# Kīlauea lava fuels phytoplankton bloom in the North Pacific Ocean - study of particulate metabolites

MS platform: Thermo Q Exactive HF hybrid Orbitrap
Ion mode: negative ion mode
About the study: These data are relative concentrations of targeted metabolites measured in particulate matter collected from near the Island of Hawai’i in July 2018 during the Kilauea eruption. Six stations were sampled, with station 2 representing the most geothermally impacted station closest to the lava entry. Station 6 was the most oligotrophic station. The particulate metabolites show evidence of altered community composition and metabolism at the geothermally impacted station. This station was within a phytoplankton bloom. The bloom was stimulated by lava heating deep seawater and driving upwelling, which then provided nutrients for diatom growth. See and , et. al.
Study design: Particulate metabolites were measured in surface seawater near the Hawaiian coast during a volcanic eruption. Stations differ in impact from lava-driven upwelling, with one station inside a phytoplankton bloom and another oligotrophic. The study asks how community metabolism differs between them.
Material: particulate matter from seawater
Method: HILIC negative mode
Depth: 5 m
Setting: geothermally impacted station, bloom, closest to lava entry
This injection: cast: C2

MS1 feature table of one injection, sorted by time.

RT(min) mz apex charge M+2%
15.89 256.2366 9.1e4 - -
15.90 60.8695 3.0e5 - -
15.90 61.0270 1.9e5 - -
15.90 174.9407 8.4e4 - -
15.92 254.9190 7.9e4 - -
15.92 212.1324 6.4e4 - -
15.93 143.9148 1.7e5 - -
15.95 78.9177 2.7e5 - -
15.95 87.0076 6.9e4 - -
15.97 83.0239 2.8e5 - -
15.97 161.8934 2.3e5 - -
15.97 132.0558 1.6e5 - -
15.97 91.0290 1.0e5 - -
15.98 160.8920 3.4e5 - -
15.98 194.9306 2.8e5 - -
15.98 156.8941 2.7e5 - -
15.98 164.8948 2.1e5 - -
16.00 159.8932 3.6e5 - -
16.00 61.0098 1.6e5 - -
16.00 241.8702 8.7e4 - -
16.00 98.0237 6.6e4 - -
16.01 158.8925 2.3e5 - -
16.01 141.0007 1.6e5 - -
16.03 134.8937 3.0e5 - -
16.04 222.9300 5.9e4 - -
16.06 138.9368 1.2e5 - -
16.06 136.8909 1.2e5 - -
16.06 316.8907 9.5e4 - -
16.06 235.8716 6.2e4 - -
16.08 61.0270 2.1e5 - -
16.08 155.9997 1.2e5 - -
16.09 386.0342 1.0e5 - -
16.11 60.9572 1.8e5 - -
16.11 195.9312 8.5e4 - -
16.11 107.9331 5.9e4 - -
16.12 63.9996 1.0e5 - -
16.14 227.7345 1.4e5 - -
16.14 140.9648 6.8e4 - -
16.15 109.0397 1.2e5 - -
16.15 199.1701 7.2e4 - -
16.17 107.0352 2.2e5 - -
16.17 112.9846 7.1e4 - -
16.19 87.0076 5.3e4 - -
16.20 61.1147 3.6e5 - -
16.20 268.8991 1.6e5 - -
16.22 61.0024 2.4e5 - -
16.22 252.9214 1.7e5 - -
16.22 61.9981 1.2e5 - -
16.22 214.8327 1.2e5 - -
16.22 129.0547 6.3e4 - -
16.23 195.9056 1.7e5 - -
16.23 60.9475 1.7e5 - -
16.25 61.0270 1.7e5 - -
16.25 140.9822 1.2e5 - -
16.26 129.0912 9.4e4 - -
16.26 121.0434 5.5e4 - -
16.28 61.0096 1.2e5 - -
16.28 133.0174 1.0e5 - -
16.30 96.9764 1.1e5 - -
16.30 222.9301 7.9e4 - -
16.31 162.9762 5.8e4 - -
16.36 164.9387 1.1e5 - -
16.39 61.0269 2.0e5 - -
16.39 98.0237 9.2e4 - -
16.39 169.1230 7.2e4 - -
16.41 60.8695 3.4e5 - -
16.41 61.0036 1.1e5 - -
16.41 61.0058 8.4e4 - -
16.41 284.2682 8.3e4 - -
16.41 212.8346 7.4e4 - -
16.41 199.1699 7.2e4 - -
16.44 60.9742 1.0e5 - -
16.44 79.9562 5.9e4 - -
16.45 138.0188 1.0e5 - -
16.48 118.0402 1.8e5 - -
16.48 60.9737 1.4e5 - -
16.50 61.0268 1.6e5 - -
16.50 60.9667 1.5e5 - -
16.50 118.9411 6.8e4 - -
16.52 61.0104 1.2e5 - -
16.53 94.9560 9.3e4 - -
16.55 214.8325 5.5e4 - -
16.55 184.9368 5.2e4 - -
16.56 61.1146 3.7e5 - -
16.56 132.0558 3.1e5 - -
16.56 91.0290 2.7e5 - -
16.56 92.0243 2.2e5 - -
16.56 131.0354 1.9e5 - -
16.56 129.0547 8.8e4 - -
16.56 212.8724 6.5e4 - -
16.60 214.0802 2.9e5 - -
16.61 60.9671 1.9e5 - -
16.61 118.9259 1.7e5 - -
16.61 253.9222 7.1e4 - -
16.63 60.9566 2.0e5 - -
16.63 165.0187 9.0e4 - -
16.63 196.9279 6.8e4 - -
16.66 99.9247 3.3e5 - -
16.66 114.9330 2.6e5 - -
16.66 283.6297 9.2e4 - -
16.67 61.0268 2.1e5 - -
16.67 98.9647 9.5e4 - -
16.69 60.8695 3.2e5 - -
16.69 233.1546 6.7e4 - -
16.71 61.0169 3.7e5 - -
16.71 316.8909 9.3e4 - -
16.71 87.0077 6.4e4 - -
16.72 237.1247 1.1e5 - -
16.72 129.0912 1.1e5 - -
16.74 264.9434 7.0e4 - -
16.80 134.9597 8.4e4 - -
16.83 60.9475 1.9e5 - -
16.86 129.0547 5.3e4 - -
16.91 61.0269 2.2e5 - -
16.91 98.9652 1.1e5 - -
16.91 270.0663 8.2e4 - -
16.91 128.0343 6.1e4 - -
16.92 184.9375 1.3e5 - -
16.92 61.0046 1.1e5 - -
16.94 61.0027 2.0e5 - -
16.94 190.9183 1.1e5 - -
16.94 89.0233 5.5e4 - -
16.97 60.9740 1.2e5 - -
16.97 184.0070 9.9e4 - -
16.97 162.8928 5.2e4 - -
16.99 133.9842 3.4e5 - -
16.99 61.0359 1.7e5 - -
16.99 117.0398 1.3e5 - -
16.99 60.9796 1.3e5 - -
17.00 107.0352 1.5e5 - -
17.02 114.9353 3.8e5 - -
17.05 348.8701 3.3e5 - -
17.06 214.8326 1.4e5 - -
17.06 61.0097 1.2e5 - -
17.06 328.9061 7.0e4 - -
17.06 242.8732 6.8e4 - -
17.06 111.0190 6.0e4 - -
17.08 61.9981 1.2e5 - -
17.08 212.8345 1.1e5 - -
17.08 107.9331 8.6e4 - -
17.09 138.0188 1.4e5 - -
17.09 98.9656 1.1e5 - -
17.09 211.2820 6.7e4 - -
17.11 210.9079 6.0e4 - -
17.13 227.7347 1.5e5 - -
17.14 125.8991 3.6e5 - -
17.14 60.9673 2.3e5 - -
17.14 98.9656 1.1e5 - -
17.14 560.8769 1.0e5 - -
17.16 129.0912 9.6e4 - -
17.16 85.0283 5.9e4 - -
17.17 60.9663 2.3e5 - -
17.17 61.0270 1.9e5 - -
17.17 270.0661 7.4e4 - -
17.19 350.8677 9.7e4 - -
17.20 60.9571 1.9e5 - -
17.22 61.0170 3.8e5 - -
17.22 118.9653 1.8e5 - -
17.22 60.9781 1.0e5 - -
17.22 164.9346 5.1e4 - -
17.23 104.9852 1.5e5 - -
17.23 224.8777 9.4e4 - -
17.25 284.2683 8.1e4 - -
17.26 95.9791 9.8e4 - -
17.26 162.9762 6.4e4 - -
17.28 60.9567 2.2e5 - -
17.28 61.0359 1.5e5 - -
17.31 234.8723 9.4e4 - -
17.33 214.0816 2.5e5 - -
17.33 84.0079 7.5e4 - -
17.33 239.8714 7.3e4 - -
17.36 209.0090 2.6e5 - -
17.36 165.0187 2.0e5 - -
17.36 145.0975 1.0e5 - -
17.36 117.0183 7.1e4 - -
17.36 94.9560 6.4e4 - -
17.37 98.9658 1.3e5 - -
17.37 218.9698 7.5e4 - -
17.39 143.9148 2.0e5 - -
17.39 216.8534 1.8e5 - -
17.39 272.8838 1.1e5 - -
17.39 98.0237 7.9e4 - -
17.39 312.3981 6.6e4 - -
17.40 118.9259 2.8e5 - -
17.40 316.8906 1.2e5 - -
17.42 136.8909 1.2e5 - -
17.42 238.9128 8.2e4 - -
17.42 211.2819 5.8e4 - -
17.43 195.9055 1.7e5 - -
17.43 100.9249 8.4e4 - -
17.45 134.8938 3.5e5 - -
17.45 60.8697 2.9e5 - -
17.45 61.0270 2.0e5 - -
17.46 109.0397 3.6e5 - -
17.46 121.0285 2.1e5 - -
17.46 68.0130 1.9e5 - -
17.46 82.0287 1.1e5 - -
17.46 148.0508 7.8e4 - -
17.48 61.0101 9.2e4 - -
17.50 135.9818 7.7e4 - -
